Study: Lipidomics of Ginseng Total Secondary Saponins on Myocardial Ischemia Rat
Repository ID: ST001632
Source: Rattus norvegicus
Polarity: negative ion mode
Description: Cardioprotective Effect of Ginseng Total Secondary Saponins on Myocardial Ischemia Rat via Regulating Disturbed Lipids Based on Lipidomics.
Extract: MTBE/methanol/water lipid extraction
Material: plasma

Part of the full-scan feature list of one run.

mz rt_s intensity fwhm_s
833.519 721 2.9e5 5
824.546 721 5.5e4 9
901.507 721 1.3e4 7
416.759 721 1.1e4 3
800.545 722 1.2e5 7
883.535 722 9.1e4 8
763.562 722 1.4e4 5
868.533 722 8.1e3 7
826.560 726 8.8e5 4
859.536 726 6.9e4 7
894.549 726 3.3e4 4
812.546 726 2.6e4 4
413.280 726 2.6e4 4
816.533 726 2.1e4 4
843.552 726 1.2e4 3
766.540 726 1.2e4 4
918.550 728 3.4e4 8
867.552 728 1.7e4 8
850.560 729 2.6e6 5
425.280 729 7.7e4 6
840.533 729 3.4e4 5
788.546 729 3.2e4 7
425.286 729 2.2e4 5
747.566 731 2.4e6 6
687.545 731 5.3e4 7
871.535 731 2.3e4 7
737.537 731 2.3e4 7
815.554 732 3.6e4 7
764.556 732 2.1e4 8
847.535 732 8.4e3 6
909.551 733 1.9e5 4
876.577 733 1.0e5 6
750.529 733 2.0e4 4
635.453 733 1.7e4 5
740.493 733 1.6e4 10
814.561 733 9.5e3 5
773.582 734 1.2e5 4
762.508 734 6.1e4 4
902.592 734 9.3e3 3
852.576 735 2.2e5 15
776.545 735 5.0e4 4
826.560 736 2.8e6 6
413.280 736 8.1e4 6
894.549 736 4.5e4 4
816.532 736 3.3e4 4
413.285 736 2.4e4 5
766.540 736 2.3e4 6
843.551 736 1.8e4 4
911.567 737 3.9e4 6
885.549 738 3.6e6 6
442.775 738 1.1e5 6
835.535 738 3.3e4 5
826.538 738 2.2e4 6
749.583 738 2.1e4 6
442.781 739 3.5e4 6
804.545 739 8.9e3 4
885.641 740 1.5e4 7
802.560 741 3.3e6 7
401.280 741 8.5e4 8
401.285 741 2.7e4 8
792.532 741 2.1e4 10
803.598 741 1.1e4 6
803.637 741 8.2e3 5
861.550 742 2.5e5 6
742.540 742 4.1e4 8
738.508 744 3.1e4 5
810.529 744 2.8e4 6
761.582 744 1.3e4 7
862.598 744 1.2e4 9
793.536 744 1.1e4 9
768.555 744 9.8e3 4
828.576 745 8.7e5 6
870.548 745 3.5e4 10
414.288 745 3.1e4 6
819.551 745 2.2e4 8
818.547 745 1.3e4 5
764.545 745 1.2e4 4
714.508 746 8.0e4 5
746.514 746 4.4e4 5
896.564 746 1.9e4 5
836.582 746 1.7e4 15
764.524 746 1.6e4 4
845.566 746 8.1e3 4
887.566 747 2.5e5 4
840.576 747 1.2e5 4
810.566 747 9.3e4 4
713.474 747 4.6e4 14
911.566 747 3.1e4 5
790.561 747 2.0e4 4
772.529 747 1.7e4 3
851.629 747 1.3e4 5
600.390 747 8.8e3 13
812.582 749 1.3e5 7
740.524 749 1.2e4 6
878.591 750 2.1e6 6
439.296 750 6.2e4 6
946.580 750 5.3e4 7
868.563 750 3.6e4 7
439.302 750 1.9e4 6
816.576 751 1.1e5 6
895.582 751 2.5e4 6
904.607 751 1.5e4 5
838.597 752 1.3e5 6
788.582 752 3.6e4 5
786.566 752 1.3e4 5
864.613 752 1.2e4 7
899.565 752 8.1e3 8
913.582 753 4.1e4 5
778.560 754 7.0e5 4
775.597 754 4.8e5 4
722.514 754 5.0e4 5
748.529 754 2.7e4 9
843.584 754 1.7e4 4
768.532 754 1.1e4 3
715.577 754 1.0e4 4
842.593 754 1.0e4 5
880.608 755 2.0e5 5
790.540 755 3.8e4 4
402.288 755 3.2e4 6
801.613 755 2.4e4 5
872.564 755 2.2e4 7
794.548 755 1.6e4 3
837.550 755 8.1e3 3
804.576 756 7.7e5 6
922.580 756 3.7e4 7
744.556 756 9.4e3 7
854.591 757 4.2e6 5
844.563 757 3.6e4 6
427.301 757 3.6e4 5
794.571 757 2.5e4 6
871.582 757 2.2e4 6
855.654 757 9.5e3 8
427.296 758 1.3e5 6
827.630 758 1.5e4 6
804.557 759 3.9e4 6
863.566 760 9.8e3 6
830.591 761 3.8e6 8
415.296 761 1.1e5 8
415.301 761 3.3e4 8
853.644 761 2.0e4 9
582.511 761 1.7e4 5
831.616 761 9.9e3 6
770.571 762 3.9e4 7
832.576 762 1.1e4 9
854.567 763 1.1e4 5
766.540 764 1.3e5 7
880.608 764 1.0e5 6
898.580 764 6.3e4 11
820.563 764 4.4e4 10
848.587 764 9.9e3 10
830.737 764 8.9e3 8
428.303 765 2.1e4 4
716.524 765 1.5e4 5
792.576 765 1.4e4 6
856.607 766 5.2e5 9
774.545 766 4.2e4 6
742.540 767 1.6e5 5
868.608 767 8.0e4 7
764.582 767 6.1e4 5
847.582 767 2.3e4 13
924.597 767 2.1e4 9
762.567 767 1.9e4 5
789.613 767 1.8e4 6
838.598 768 6.1e4 5
818.593 768 4.2e4 6
866.629 768 1.9e4 9
906.623 768 1.2e4 5
790.597 769 1.7e5 5
840.613 769 1.2e5 5
841.645 769 2.3e4 5
846.580 769 1.6e4 9
788.582 769 1.4e4 6
815.630 769 8.1e3 6
844.608 770 2.2e5 6
802.561 770 3.9e4 12
885.550 770 1.6e4 33
950.612 770 1.3e4 4
873.599 770 1.2e4 8
858.584 770 1.1e4 5
872.593 770 8.4e3 8
882.623 771 2.9e5 5
768.556 771 1.4e4 6
912.596 771 1.3e4 5
892.645 771 1.1e4 4
441.312 771 1.0e4 4
814.598 771 9.0e3 5
834.579 771 8.8e3 8
776.561 772 4.2e4 7
816.614 772 3.0e4 5
850.561 772 1.1e4 10
750.545 773 1.3e5 5
778.577 773 2.1e4 5
818.533 773 1.0e4 4
870.625 773 9.0e3 5
806.591 774 9.3e5 4
874.580 774 5.5e4 4
823.583 774 3.3e4 7
403.296 774 2.8e4 4
796.564 774 2.1e4 4
746.571 774 8.8e3 4
